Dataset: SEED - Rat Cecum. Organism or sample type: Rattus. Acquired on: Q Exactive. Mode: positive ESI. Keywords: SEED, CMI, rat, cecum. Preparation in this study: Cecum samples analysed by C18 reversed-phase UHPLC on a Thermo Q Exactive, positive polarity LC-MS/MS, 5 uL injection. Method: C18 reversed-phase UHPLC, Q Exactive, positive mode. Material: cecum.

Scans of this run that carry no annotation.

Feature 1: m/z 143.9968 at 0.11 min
Main peaks at m/z 122.0191	120.0236	84.9598.
Other peaks at m/z 121.9664	120.9808	102.9701	102.9483	97.0075	84.9374	78.9974.

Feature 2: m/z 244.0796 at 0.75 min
Main peaks at m/z 226.0683	214.9980	132.1022	86.0963	84.0810.

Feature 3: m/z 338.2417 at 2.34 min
Main peaks at m/z 338.2416.
Other peaks at m/z 210.0872	199.8186	174.0355	117.9702	84.0812	70.0652	67.0656	54.0780.

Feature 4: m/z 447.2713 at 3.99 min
Main peaks at m/z 447.2681.
Other peaks at m/z 219.0459	118.0870	88.9823.

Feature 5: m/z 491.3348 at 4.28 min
Main peaks at m/z 491.3321.
Other peaks at m/z 440.1311	197.0714	82.9452.

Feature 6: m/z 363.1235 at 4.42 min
Main peaks at m/z 363.1230	283.1308.
Other peaks at m/z 242.8095	201.6915	198.6850	126.7651	72.7129	61.5458	59.7610.

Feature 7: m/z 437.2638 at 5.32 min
Main peaks at m/z 437.2608.
Other peaks at m/z 187.1483	185.1323	173.1334	159.1166	157.1010	145.1009	123.1154	109.1011	95.0856.

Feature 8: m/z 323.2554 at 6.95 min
Main peaks at m/z 323.2544	62.0605.
Other peaks at m/z 200.1915	155.1718	95.0854.

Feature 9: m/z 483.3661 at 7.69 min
Main peaks at m/z 483.3667	115.0370.
Other peaks at m/z 474.0760	114.1304	100.1005.

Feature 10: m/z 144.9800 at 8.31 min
Main peaks at m/z 121.9662.
Other peaks at m/z 144.9820	103.9556	62.9295.

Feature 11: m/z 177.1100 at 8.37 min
Main peaks at m/z 153.9376	136.0878	121.1013	119.0496	107.0854	70.9422	58.0658.

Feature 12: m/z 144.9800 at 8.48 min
Main peaks at m/z 121.9661.
Other peaks at m/z 144.9817	103.9555	62.9295.
